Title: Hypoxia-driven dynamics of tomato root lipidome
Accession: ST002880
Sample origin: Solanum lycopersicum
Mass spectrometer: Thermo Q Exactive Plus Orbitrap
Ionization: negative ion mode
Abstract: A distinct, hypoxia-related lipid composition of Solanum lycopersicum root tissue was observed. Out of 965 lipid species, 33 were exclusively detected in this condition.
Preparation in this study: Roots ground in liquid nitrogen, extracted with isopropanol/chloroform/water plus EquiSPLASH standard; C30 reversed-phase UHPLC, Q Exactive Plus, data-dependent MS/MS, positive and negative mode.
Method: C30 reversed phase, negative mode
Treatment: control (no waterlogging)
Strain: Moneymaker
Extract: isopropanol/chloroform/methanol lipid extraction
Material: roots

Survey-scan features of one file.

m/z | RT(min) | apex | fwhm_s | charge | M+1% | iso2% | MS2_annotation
100.9245 | 0.16 | 5.7e5 | 7 | - | - | - |
113.9249 | 0.31 | 7.1e5 | 10 | - | - | - |
118.9228 | 0.31 | 6.2e5 | 4 | - | - | - |
142.9278 | 0.33 | 7.0e5 | 22 | - | - | - |
113.9249 | 0.51 | 5.9e5 | 4 | - | - | - |
113.9248 | 0.59 | 5.9e5 | 5 | - | - | - |
149.9357 | 0.60 | 7.3e5 | 31 | - | - | - |
113.9249 | 0.65 | 5.5e5 | 4 | - | - | - |
142.9278 | 0.82 | 8.1e5 | 11 | - | - | - |
134.8934 | 0.82 | 4.1e6 | 4 | - | - | - |
136.8904 | 0.82 | 1.3e6 | 4 | - | - | - |
179.8914 | 0.82 | 1.0e6 | 3 | - | - | - |
163.8963 | 0.82 | 9.9e5 | 4 | - | - | - |
112.9842 | 0.88 | 4.6e7 | 13 | 1 | 2 | 1 |
241.0118 | 0.88 | 1.0e7 | 8 | 1 | 8 | 1 |
251.0407 | 0.88 | 5.8e6 | 10 | 1 | 8 | - |
180.9722 | 0.88 | 5.1e6 | 10 | - | - | - |
269.0434 | 0.88 | 4.8e6 | 10 | 1 | 9 | 30 |
102.9554 | 0.88 | 4.8e6 | 8 | - | - | - |
219.0142 | 0.88 | 4.1e6 | 11 | - | - | - |
279.0722 | 0.88 | 3.8e6 | 13 | 1 | 12 | 3 |
248.9603 | 0.88 | 2.6e6 | 8 | - | - | - |
173.0082 | 0.88 | 2.1e6 | 10 | 1 | 6 | - |
104.9524 | 0.88 | 2.0e6 | 8 | - | - | - |
238.9314 | 0.88 | 1.6e6 | 6 | - | - | - |
208.9853 | 0.88 | 1.5e6 | 10 | 1 | 7 | 26 |
325.0930 | 0.88 | 1.4e6 | 8 | - | - | - |
170.9433 | 0.88 | 1.4e6 | 8 | - | - | - |
142.9974 | 0.88 | 1.1e6 | 11 | - | - | - |
348.1009 | 0.88 | 9.5e5 | 8 | 1 | 24 | 31 |
205.0348 | 0.88 | 9.4e5 | 10 | 1 | 8 | - |
129.0180 | 0.88 | 9.4e5 | 11 | - | - | - |
316.9478 | 0.88 | 9.3e5 | 6 | - | - | - |
328.1189 | 0.88 | 9.1e5 | 11 | 1 | 26 | - |
358.1298 | 0.88 | 8.6e5 | 11 | 1 | 19 | - | C19H20NO6-
306.9192 | 0.88 | 8.6e5 | 6 | - | - | - |
491.1407 | 0.88 | 8.5e5 | 10 | - | - | - | Gaultherin, C19H26O12 [M+HCOO]-
228.9025 | 0.88 | 8.0e5 | 8 | - | - | - |
355.1026 | 0.88 | 7.1e5 | 6 | 1 | 23 | 21 |
481.1118 | 0.88 | 6.2e5 | 6 | - | - | - |
342.0878 | 0.90 | 6.6e6 | 10 | 1 | 13 | 4 | C12H16N5O5S-
332.0591 | 0.90 | 5.2e6 | 8 | 1 | 12 | 36 |
312.1243 | 0.90 | 1.6e6 | 11 | 1 | 18 | - |
233.0664 | 0.90 | 1.2e6 | 11 | 1 | 10 | - |
134.0459 | 0.90 | 9.8e5 | 13 | - | - | - |
226.9960 | 0.90 | 9.1e5 | 8 | - | - | - |
261.1344 | 0.90 | 5.6e5 | 13 | - | - | - |
337.1506 | 0.96 | 6.1e5 | 11 | 1 | 14 | - |
128.9583 | 0.99 | 3.6e6 | 13 | 1 | 3 | 8 |
173.0810 | 0.99 | 2.6e6 | 13 | 1 | 8 | - |
187.0968 | 0.99 | 1.8e6 | 8 | 1 | 9 | - |
181.0498 | 0.99 | 1.6e6 | 10 | 1 | 9 | - |
149.0233 | 0.99 | 1.1e6 | 8 | - | - | - |
203.1283 | 0.99 | 9.7e5 | 8 | - | - | - |
228.1602 | 0.99 | 8.3e5 | 8 | - | - | - |
137.0232 | 1.01 | 1.6e7 | 8 | 1 | 7 | 1 |
158.9744 | 1.01 | 1.5e7 | 19 | 1 | 3 | 2 |
121.0282 | 1.01 | 1.4e7 | 8 | 1 | 7 | - |
315.1274 | 1.01 | 2.6e6 | 10 | 1 | 12 | 4 |
171.1018 | 1.01 | 2.5e6 | 6 | 1 | 10 | - |
185.0811 | 1.01 | 2.1e6 | 8 | 1 | 10 | - |
211.0971 | 1.01 | 1.5e6 | 6 | 1 | 13 | - |
145.0859 | 1.01 | 1.3e6 | 8 | 1 | 7 | - |
242.1760 | 1.01 | 1.3e6 | 6 | 1 | 17 | - |
144.0443 | 1.01 | 1.2e6 | 8 | - | - | - |
201.1126 | 1.01 | 8.0e5 | 8 | - | - | - |
131.0701 | 1.01 | 7.5e5 | 8 | - | - | - |
215.1284 | 1.01 | 7.0e5 | 8 | - | - | - |
151.0390 | 1.01 | 6.0e5 | 11 | - | - | - |
189.1125 | 1.01 | 5.6e5 | 8 | - | - | - |
221.0815 | 1.04 | 3.7e6 | 8 | 1 | 12 | - |
481.2292 | 1.04 | 2.0e6 | 8 | 1 | 22 | - | C21H37O12-
159.9746 | 1.04 | 1.5e6 | 19 | - | - | - |
173.1174 | 1.04 | 1.4e6 | 10 | 1 | 10 | - |
138.0185 | 1.04 | 1.3e6 | 6 | - | - | - |
241.0868 | 1.04 | 9.6e5 | 6 | 1 | 18 | 9 |
159.1016 | 1.04 | 9.3e5 | 8 | - | - | - |
329.2335 | 1.04 | 9.0e5 | 10 | 1 | 23 | - |
156.9800 | 1.04 | 6.9e5 | 19 | - | - | - |
319.0283 | 1.04 | 6.5e5 | 10 | - | - | - |
327.2178 | 1.04 | 5.6e5 | 13 | 1 | 19 | - |
483.2453 | 1.07 | 1.1e6 | 8 | 1 | 29 | - |
407.1687 | 1.12 | 3.4e6 | 6 | 1 | 21 | 3 |
309.1709 | 1.12 | 1.2e6 | 10 | 1 | 30 | - |
253.1444 | 1.12 | 1.1e6 | 11 | 1 | 16 | - | C14H21O4-
453.1587 | 1.12 | 9.0e5 | 10 | 1 | 25 | - |
438.0988 | 1.12 | 7.2e5 | 6 | 1 | 28 | - |
293.1759 | 1.15 | 4.9e7 | 6 | 1 | 20 | 2 |
559.3308 | 1.15 | 1.0e7 | 6 | 1 | 32 | - |
339.1812 | 1.15 | 2.8e6 | 6 | 1 | 18 | - | C18H27O6-
265.1596 | 1.15 | 2.2e6 | 5 | - | - | - |
365.0729 | 1.15 | 1.7e6 | 5 | - | - | - |
309.2072 | 1.15 | 1.6e6 | 10 | 1 | 19 | - |
236.1051 | 1.15 | 1.4e6 | 6 | - | - | - |
187.1332 | 1.15 | 1.2e6 | 11 | - | - | - |
221.1540 | 1.15 | 1.2e6 | 6 | - | - | - |
265.1668 | 1.15 | 1.0e6 | 5 | - | - | - |
587.3588 | 1.15 | 9.8e5 | 6 | 1 | 31 | - |
333.1356 | 1.15 | 6.5e5 | 8 | - | - | - |
387.2864 | 1.15 | 6.1e5 | 6 | - | - | - |
265.1478 | 1.17 | 3.6e8 | 6 | 1 | 13 | 4 |
531.3029 | 1.17 | 2.0e7 | 5 | 1 | 28 | - |
197.8072 | 1.17 | 1.3e7 | 5 | - | - | - |
195.8101 | 1.17 | 9.9e6 | 6 | - | - | - |
199.8043 | 1.17 | 5.8e6 | 6 | - | - | - |
277.1842 | 1.17 | 2.1e6 | 6 | 1 | 15 | - |
239.1286 | 1.17 | 2.0e6 | 8 | 1 | 13 | - |
201.8014 | 1.17 | 1.2e6 | 6 | - | - | - |
427.9862 | 1.17 | 1.2e6 | 6 | - | - | - |
297.1531 | 1.17 | 1.1e6 | 6 | 1 | 23 | - |
153.8675 | 1.17 | 8.0e5 | 8 | - | - | - |
193.8148 | 1.17 | 6.6e5 | 5 | - | - | - |
400.0420 | 1.17 | 6.2e5 | 5 | - | - | - |
116.9057 | 1.20 | 1.1e7 | 8 | 1 | 1 | 100 |
120.8998 | 1.20 | 3.7e6 | 8 | - | - | - |
179.1068 | 1.20 | 2.4e6 | 8 | 1 | 12 | - |
311.2229 | 1.20 | 1.3e6 | 10 | 1 | 22 | - |
136.8904 | 1.20 | 1.1e6 | 11 | - | - | - |
319.8170 | 1.20 | 9.6e5 | 8 | 1 | 13 | 87 |
205.8390 | 1.20 | 9.6e5 | 8 | - | - | - |
207.8361 | 1.20 | 7.1e5 | 8 | - | - | - |
257.8190 | 1.20 | 6.5e5 | 8 | - | - | - |
163.8392 | 1.23 | 8.1e5 | 6 | - | - | - |
165.8363 | 1.23 | 7.8e5 | 6 | - | - | - |
255.8222 | 1.23 | 6.3e5 | 8 | - | - | - |
311.1687 | 1.25 | 1.4e6 | 13 | 1 | 18 | - |
113.9248 | 1.28 | 6.7e5 | 10 | - | - | - |
174.9552 | 1.31 | 8.6e5 | 104 | - | - | - |
421.2266 | 1.36 | 6.3e5 | 13 | 1 | 22 | - |
531.3029 | 1.44 | 9.5e5 | 9 | 1 | 32 | - |
113.9248 | 1.46 | 8.6e5 | 11 | - | - | - |
302.0463 | 1.46 | 7.9e5 | 18 | 1 | 15 | - |
117.9349 | 1.49 | 5.8e5 | 21 | - | - | - |
142.9278 | 1.52 | 8.4e5 | 25 | - | - | - |
293.1792 | 1.60 | 5.7e7 | 9 | 1 | 15 | 4 |
116.9196 | 1.60 | 1.7e6 | 9 | - | - | - |
325.1842 | 1.60 | 8.9e5 | 41 | - | - | - |
587.3655 | 1.60 | 5.7e5 | 6 | 1 | 36 | - | C28H59O8S2-
144.9222 | 1.65 | 1.9e7 | 295 | - | - | - |
116.9271 | 1.65 | 9.1e6 | 126 | - | - | - |
132.9221 | 1.65 | 5.6e6 | 258 | - | - | - |
100.9321 | 1.65 | 4.3e6 | 72 | - | - | - |
142.9277 | 1.65 | 9.6e5 | 5 | - | - | - |
118.9229 | 1.65 | 8.0e5 | 19 | - | - | - |
101.9323 | 1.65 | 5.5e5 | 96 | - | - | - |
100.9245 | 1.67 | 5.8e5 | 22 | 1 | 9 | 25 |
145.9224 | 1.71 | 2.3e6 | 295 | - | - | - |
149.9357 | 1.71 | 8.1e5 | 36 | - | - | - |
117.9177 | 1.71 | 5.7e5 | 44 | - | - | - |
131.9143 | 1.71 | 5.6e5 | 39 | - | - | - |
115.9193 | 1.73 | 1.9e7 | 197 | - | - | - |
117.9349 | 1.73 | 6.7e5 | 57 | - | - | - |
100.9245 | 1.81 | 6.4e5 | 9 | - | - | - |
113.9248 | 1.86 | 9.1e5 | 20 | - | - | - |
189.9203 | 1.92 | 3.1e6 | 225 | - | - | - |
303.8984 | 1.96 | 1.2e6 | 204 | - | - | - |
199.8503 | 1.98 | 9.5e5 | 206 | 1 | 23 | - |
564.3305 | 2.03 | 1.5e6 | 32 | 1 | 34 | 7 | LPC 18:2, C26H50NO7P [M+HCOO]-
145.9300 | 2.03 | 1.2e6 | 222 | - | - | - |
118.9227 | 2.03 | 6.8e5 | 5 | - | - | - |
100.9244 | 2.03 | 6.0e5 | 9 | - | - | - |
476.2781 | 2.12 | 1.9e6 | 27 | 1 | 26 | 4 | LPE 18:2, C23H44NO7P [M-H]-
113.9248 | 2.12 | 7.8e5 | 10 | - | - | - |
149.9357 | 2.17 | 8.8e5 | 48 | - | - | - |
257.9084 | 2.20 | 5.6e5 | 152 | - | - | - |
193.9259 | 2.30 | 3.3e6 | 491 | - | - | - |
118.9228 | 2.30 | 7.8e5 | 17 | - | - | - |
113.9249 | 2.31 | 7.5e5 | 10 | - | - | - |
192.9281 | 2.34 | 2.1e6 | 484 | - | - | - |
194.9235 | 2.34 | 8.8e5 | 451 | - | - | - |
100.9321 | 2.46 | 3.1e6 | 9 | - | - | - |
118.9229 | 2.46 | 8.1e5 | 5 | - | - | - |
339.1999 | 2.48 | 5.4e5 | 42 | 1 | 25 | - |
113.9248 | 2.60 | 7.9e5 | 34 | - | - | - |
118.9241 | 2.60 | 6.3e5 | 5 | - | - | - |
118.9228 | 2.63 | 7.7e5 | 20 | - | - | - |
100.9321 | 2.67 | 3.0e6 | 9 | - | - | - |
173.9252 | 2.69 | 1.0e6 | 117 | - | - | - |
540.3306 | 2.71 | 2.1e6 | 29 | 1 | 28 | 5 |
118.9241 | 2.82 | 6.0e5 | 4 | - | - | - |
452.2782 | 2.85 | 2.6e6 | 22 | 1 | 24 | 4 |
100.9245 | 2.86 | 5.4e5 | 8 | - | - | - |
117.9349 | 2.89 | 5.9e5 | 36 | - | - | - |
573.3901 | 2.93 | 1.5e6 | 29 | 1 | 32 | 6 |
100.9321 | 3.08 | 3.5e6 | 26 | - | - | - |
485.3376 | 3.08 | 2.5e6 | 24 | 1 | 24 | 4 |
113.9248 | 3.08 | 7.7e5 | 29 | - | - | - |
149.9357 | 3.09 | 8.8e5 | 70 | - | - | - |
321.2104 | 3.13 | 5.5e6 | 11 | 1 | 17 | 4 |
219.1749 | 3.23 | 1.0e7 | 17 | 1 | 16 | - |
554.3461 | 3.23 | 8.6e5 | 15 | 1 | 28 | 6 |
466.2937 | 3.40 | 6.8e5 | 27 | 1 | 25 | - | LPE 17:0, C22H46NO7P [M-H]-
100.9321 | 3.41 | 2.7e6 | 8 | - | - | - |
100.9321 | 3.46 | 3.0e6 | 2 | - | - | - |
116.9271 | 3.47 | 7.5e6 | 67 | - | - | - |
142.9278 | 3.47 | 8.1e5 | 20 | - | - | - |
113.9248 | 3.47 | 7.3e5 | 3 | - | - | - |
113.9248 | 3.52 | 7.2e5 | 5 | - | - | - |
117.9349 | 3.63 | 5.5e5 | 18 | - | - | - |
134.8933 | 3.65 | 5.7e5 | 9 | - | - | - |
100.9321 | 3.73 | 3.0e6 | 20 | - | - | - |
142.9278 | 3.74 | 7.9e5 | 9 | - | - | - |
113.9248 | 3.74 | 7.5e5 | 13 | - | - | - |
100.9321 | 3.83 | 2.9e6 | 6 | - | - | - |
149.9357 | 3.84 | 8.1e5 | 7 | - | - | - |
149.9357 | 3.88 | 8.1e5 | 3 | - | - | - |
149.9357 | 3.96 | 7.6e5 | 10 | - | - | - |
113.9248 | 3.97 | 7.1e5 | 9 | - | - | - |
100.9321 | 4.03 | 3.0e6 | 7 | - | - | - |
117.9349 | 4.03 | 5.9e5 | 18 | - | - | - |
113.9249 | 4.09 | 7.0e5 | 7 | - | - | - |
100.9322 | 4.12 | 2.2e6 | 5 | - | - | - |
113.9248 | 4.13 | 7.4e5 | 7 | - | - | - |
149.9357 | 4.24 | 8.0e5 | 24 | - | - | - |
142.9278 | 4.32 | 7.2e5 | 10 | - | - | - |
142.9278 | 4.36 | 6.9e5 | 2 | - | - | - |
100.9321 | 4.57 | 3.1e6 | 21 | - | - | - |
118.9228 | 4.57 | 8.5e5 | 18 | - | - | - |
142.9278 | 4.57 | 7.5e5 | 11 | - | - | - |
117.9349 | 4.57 | 6.4e5 | 7 | - | - | - |
113.9248 | 4.58 | 8.1e5 | 24 | - | - | - |
117.9349 | 4.60 | 6.3e5 | 3 | - | - | - |
142.9278 | 4.62 | 7.5e5 | 5 | - | - | - |
117.9349 | 4.65 | 6.2e5 | 3 | - | - | - |
149.9357 | 4.66 | 8.1e5 | 14 | - | - | - |
113.9248 | 4.71 | 7.6e5 | 8 | - | - | - |
113.9248 | 4.80 | 8.4e5 | 12 | - | - | - |
142.9278 | 4.80 | 7.9e5 | 19 | - | - | - |
100.9321 | 4.81 | 3.4e6 | 12 | - | - | - |
118.9228 | 4.81 | 7.3e5 | 12 | - | - | - |
149.9357 | 4.85 | 8.0e5 | 26 | - | - | - |
117.9349 | 4.85 | 6.8e5 | 20 | - | - | - |
159.9745 | 4.89 | 1.5e6 | 24 | 1 | 10 | - |
156.9799 | 4.89 | 6.5e5 | 25 | 1 | 5 | 11 |
158.9744 | 4.91 | 1.3e7 | 25 | 1 | 3 | 3 |
116.9196 | 4.93 | 1.7e6 | 4 | - | - | - |
424.1559 | 4.97 | 1.1e6 | 22 | 1 | 28 | - |
100.9321 | 5.05 | 3.0e6 | 8 | - | - | - |
113.9249 | 5.05 | 8.0e5 | 11 | - | - | - |
118.9228 | 5.19 | 8.4e5 | 38 | - | - | - |
142.9278 | 5.19 | 8.2e5 | 20 | - | - | - |
117.9349 | 5.19 | 7.1e5 | 41 | - | - | - |
113.9248 | 5.20 | 8.4e5 | 27 | - | - | - |
142.9278 | 5.32 | 6.7e5 | 4 | - | - | - |
134.8933 | 5.48 | 6.7e5 | 7 | - | - | - |
149.9357 | 5.51 | 7.6e5 | 54 | - | - | - |
142.9278 | 5.62 | 7.3e5 | 76 | - | - | - |
113.9248 | 5.62 | 6.8e5 | 9 | - | - | - |
113.9248 | 5.75 | 6.9e5 | 9 | - | - | - |
117.9349 | 5.87 | 6.9e5 | 29 | - | - | - |
118.9229 | 5.87 | 6.3e5 | 5 | - | - | - |
113.9249 | 5.92 | 6.9e5 | 10 | - | - | - |
132.9222 | 5.93 | 4.5e6 | 37 | - | - | - |
100.9321 | 5.93 | 3.0e6 | 30 | - | - | - |
400.1558 | 6.13 | 1.6e6 | 20 | 1 | 27 | 4 |
355.1582 | 6.15 | 9.9e5 | 20 | 1 | 15 | 4 |
113.9248 | 6.24 | 6.8e5 | 18 | - | - | - |
118.9228 | 6.29 | 6.1e5 | 4 | - | - | - |
149.9357 | 6.33 | 6.8e5 | 74 | - | - | - |
113.9249 | 6.34 | 7.4e5 | 7 | - | - | - |
118.9229 | 6.35 | 6.1e5 | 7 | - | - | - |
100.9321 | 6.39 | 2.9e6 | 9 | - | - | - |
426.1716 | 6.43 | 9.2e5 | 11 | 1 | 26 | 5 |
100.9321 | 6.50 | 2.9e6 | 4 | - | - | - |
113.9248 | 6.62 | 7.1e5 | 17 | - | - | - |
118.9228 | 6.67 | 6.7e5 | 11 | - | - | - |
100.9321 | 6.69 | 3.4e6 | 10 | - | - | - |
142.9278 | 6.70 | 7.5e5 | 21 | - | - | - |
134.8933 | 6.72 | 5.5e5 | 6 | - | - | - |
100.9321 | 6.96 | 3.4e6 | 23 | - | - | - |
117.9349 | 6.97 | 8.4e5 | 37 | - | - | - |
118.9228 | 6.97 | 6.6e5 | 12 | - | - | - |
113.9248 | 6.98 | 8.1e5 | 24 | - | - | - |
118.9230 | 7.00 | 6.4e5 | 4 | - | - | - |
134.8934 | 7.00 | 5.3e5 | 6 | - | - | - |
142.9278 | 7.01 | 7.3e5 | 3 | - | - | - |
118.9246 | 7.05 | 6.2e5 | 4 | - | - | - |
113.9248 | 7.06 | 7.3e5 | 7 | - | - | - |
117.9349 | 7.16 | 7.1e5 | 6 | - | - | - |
100.9321 | 7.22 | 3.0e6 | 3 | - | - | - |
142.9278 | 7.22 | 6.9e5 | 11 | - | - | - |
117.9349 | 7.40 | 9.2e5 | 12 | - | - | - |
113.9248 | 7.40 | 8.4e5 | 17 | - | - | - |
118.9228 | 7.40 | 6.7e5 | 16 | - | - | - |
149.9357 | 7.40 | 6.5e5 | 111 | - | - | - |
142.9278 | 7.41 | 8.5e5 | 26 | - | - | - |
113.9249 | 7.53 | 9.4e5 | 8 | - | - | - |
117.9177 | 7.53 | 5.6e5 | 18 | - | - | - |
118.9229 | 7.57 | 5.9e5 | 8 | - | - | - |
113.9248 | 7.58 | 9.0e5 | 1 | - | - | - |
117.9349 | 7.60 | 9.5e5 | 13 | - | - | - |
113.9249 | 7.60 | 8.4e5 | 1 | - | - | - |
142.9278 | 7.71 | 7.2e5 | 5 | - | - | - |
113.9248 | 7.72 | 8.1e5 | 9 | - | - | - |
113.9249 | 7.75 | 7.1e5 | 3 | - | - | - |
117.9349 | 7.77 | 8.5e5 | 5 | - | - | - |
113.9248 | 7.77 | 7.6e5 | 4 | - | - | - |
118.9228 | 7.84 | 5.9e5 | 8 | - | - | - |
117.9349 | 7.87 | 7.7e5 | 8 | - | - | - |
118.9229 | 7.99 | 5.4e5 | 22 | - | - | - |
113.9248 | 8.00 | 7.6e5 | 11 | - | - | - |
113.9248 | 8.13 | 8.5e5 | 5 | - | - | - |
117.9349 | 8.13 | 8.3e5 | 10 | - | - | - |
134.8933 | 8.13 | 7.4e5 | 3 | - | - | - |
117.9349 | 8.18 | 9.9e5 | 3 | - | - | - |
113.9248 | 8.23 | 9.2e5 | 7 | - | - | - |
134.8933 | 8.23 | 8.6e5 | 7 | - | - | - |
258.9006 | 8.25 | 3.1e6 | 24 | - | - | - |
259.9006 | 8.25 | 6.9e5 | 25 | 1 | 8 | 3 |
226.9780 | 8.25 | 5.8e5 | 22 | 1 | 7 | - |
116.9271 | 8.26 | 9.4e6 | 292 | - | - | - |
200.8581 | 8.26 | 1.3e6 | 24 | - | - | - |
142.9278 | 8.26 | 7.8e5 | 34 | - | - | - |
428.1870 | 8.26 | 6.4e5 | 15 | 1 | 30 | - |
115.9193 | 8.28 | 2.0e7 | 289 | 1 | 0 | 5 |
132.9222 | 8.28 | 6.8e6 | 186 | - | - | - |
100.9321 | 8.28 | 4.5e6 | 6 | - | - | - |
116.9195 | 8.28 | 2.3e6 | 262 | 1 | 9 | - |
134.8934 | 8.28 | 1.1e6 | 7 | - | - | - |
113.9248 | 8.28 | 1.0e6 | 6 | - | - | - |
383.1895 | 8.28 | 6.9e5 | 14 | 1 | 22 | - |
158.9744 | 8.30 | 2.1e7 | 25 | 1 | 3 | 3 |
159.9745 | 8.30 | 2.4e6 | 24 | 1 | 9 | 1 |
117.9349 | 8.30 | 1.1e6 | 10 | - | - | - |
156.9799 | 8.30 | 1.0e6 | 26 | 1 | 4 | 14 |
133.9223 | 8.30 | 8.1e5 | 168 | - | - | - |
100.9321 | 8.34 | 3.8e6 | 8 | - | - | - |
113.9248 | 8.36 | 7.4e5 | 5 | - | - | - |
134.8934 | 8.44 | 7.9e5 | 8 | - | - | - |
113.9248 | 8.46 | 6.9e5 | 6 | - | - | - |
134.8934 | 8.55 | 5.9e5 | 7 | - | - | - |
113.9248 | 8.60 | 7.4e5 | 6 | - | - | - |
134.8934 | 8.60 | 6.5e5 | 14 | - | - | - |
100.9321 | 8.63 | 3.1e6 | 15 | - | - | - |
212.9103 | 8.63 | 1.9e6 | 59 | - | - | - |
117.9349 | 8.63 | 8.1e5 | 5 | - | - | - |
142.9278 | 8.63 | 6.2e5 | 16 | - | - | - |
303.8984 | 8.64 | 7.2e5 | 26 | - | - | - |
113.9248 | 8.66 | 6.7e5 | 12 | - | - | - |
117.9349 | 8.70 | 7.6e5 | 7 | - | - | - |
536.3721 | 8.74 | 2.4e6 | 8 | 1 | 30 | 6 | LPE 22:0, C27H56NO7P [M-H]-
736.4925 | 8.76 | 8.0e5 | 7 | 1 | 52 | 12 | C41H72NO8P [M-H]-
409.3111 | 8.79 | 2.7e6 | 13 | 1 | 30 | 5 |
142.9278 | 8.95 | 6.1e5 | 23 | - | - | - |
100.9321 | 9.11 | 3.2e6 | 31 | - | - | - |
113.9249 | 9.14 | 6.9e5 | 21 | - | - | - |
133.9223 | 9.16 | 5.6e5 | 20 | - | - | - |
117.9349 | 9.18 | 8.7e5 | 22 | - | - | - |
117.9349 | 9.23 | 7.5e5 | 4 | - | - | - |
113.9248 | 9.26 | 6.6e5 | 9 | - | - | - |
791.4952 | 9.28 | 1.1e6 | 5 | 1 | 49 | 13 |
117.9349 | 9.28 | 7.7e5 | 7 | - | - | - |
803.1970 | 9.34 | 5.9e5 | 5 | 1 | 71 | 59 |
822.5292 | 9.51 | 6.9e6 | 9 | 1 | 50 | 14 | PC 36:6, C44H76NO8P [M+HCOO]-
981.5792 | 9.58 | 3.3e6 | 7 | 1 | 59 | 19 |
855.5030 | 9.60 | 1.2e6 | 6 | 1 | 48 | 15 | PI 36:5, C45H77O13P [M-H]-
738.5082 | 9.69 | 1.6e6 | 6 | 1 | 48 | 12 |
142.9278 | 9.71 | 5.6e5 | 12 | - | - | - |
113.9248 | 9.71 | 5.5e5 | 14 | - | - | - |
258.9006 | 9.73 | 1.7e6 | 11 | - | - | - |
134.8934 | 9.73 | 6.4e5 | 6 | - | - | - |
117.9350 | 9.82 | 5.7e5 | 5 | - | - | - |
734.4766 | 9.86 | 5.9e6 | 7 | 1 | 47 | 12 | PE 36:6, C41H70NO8P [M-H]-
355.3218 | 9.89 | 9.3e5 | 9 | 1 | 23 | 3 |
113.9248 | 9.92 | 5.8e5 | 5 | - | - | - |
767.4869 | 10.02 | 7.4e5 | 6 | 1 | 44 | 13 | PG 36:5, C42H73O10P [M-H]-
113.9248 | 10.04 | 7.2e5 | 10 | - | - | - |
100.9321 | 10.05 | 3.1e6 | 24 | - | - | - |
117.9349 | 10.05 | 9.6e5 | 28 | - | - | - |
200.8581 | 10.05 | 6.2e5 | 25 | - | - | - |
142.9278 | 10.05 | 6.1e5 | 27 | - | - | - |
133.9223 | 10.05 | 5.7e5 | 46 | - | - | - |
212.9102 | 10.13 | 1.8e6 | 42 | - | - | - |
113.9248 | 10.13 | 6.9e5 | 7 | - | - | - |
798.5291 | 10.13 | 5.6e5 | 20 | 1 | 51 | 16 |
113.9248 | 10.24 | 7.0e5 | 3 | - | - | - |
142.9278 | 10.25 | 5.3e5 | 9 | - | - | - |
113.9248 | 10.27 | 5.8e5 | 5 | - | - | - |
786.5292 | 10.53 | 6.7e5 | 17 | 1 | 47 | 12 |
824.5448 | 10.53 | 1.5e7 | 16 | 1 | 50 | 14 | PC 36:5, C44H78NO8P [M+HCOO]-
819.5276 | 10.61 | 4.0e6 | 6 | 1 | 50 | 15 |
116.9195 | 10.61 | 7.7e5 | 4 | - | - | - |
857.5185 | 10.62 | 1.1e6 | 8 | 1 | 51 | 16 |
831.5029 | 10.63 | 6.1e6 | 7 | 1 | 46 | 13 | PI 34:3, C43H77O13P [M-H]-
877.2155 | 10.64 | 6.5e5 | 6 | 1 | 81 | 65 |
693.4500 | 10.70 | 7.3e5 | 9 | 1 | 47 | 11 | PA 36:5, C39H67O8P [M-H]-
158.9743 | 10.71 | 9.2e6 | 23 | - | - | - |
564.4033 | 10.71 | 1.2e6 | 6 | 1 | 34 | - |
808.5136 | 10.74 | 1.5e6 | 7 | 1 | 45 | 14 |
116.9195 | 10.85 | 8.0e5 | 3 | - | - | - |
736.4923 | 10.97 | 1.6e7 | 16 | 1 | 46 | 11 | PE 36:5, C41H72NO8P [M-H]-
116.9196 | 11.06 | 1.0e6 | 4 | - | - | - |
743.4871 | 11.09 | 2.6e6 | 9 | 1 | 44 | 11 | PG 34:3, C40H73O10P [M-H]-
158.9743 | 11.10 | 1.5e7 | 6 | - | - | - |
117.9349 | 11.10 | 6.0e5 | 32 | - | - | - |
100.9321 | 11.16 | 2.7e6 | 2 | - | - | - |
113.9248 | 11.16 | 5.7e5 | 13 | - | - | - |
100.9321 | 11.19 | 2.6e6 | 7 | - | - | - |
158.9743 | 11.20 | 1.7e7 | 8 | - | - | - |
159.9745 | 11.20 | 1.9e6 | 27 | 1 | 10 | - |
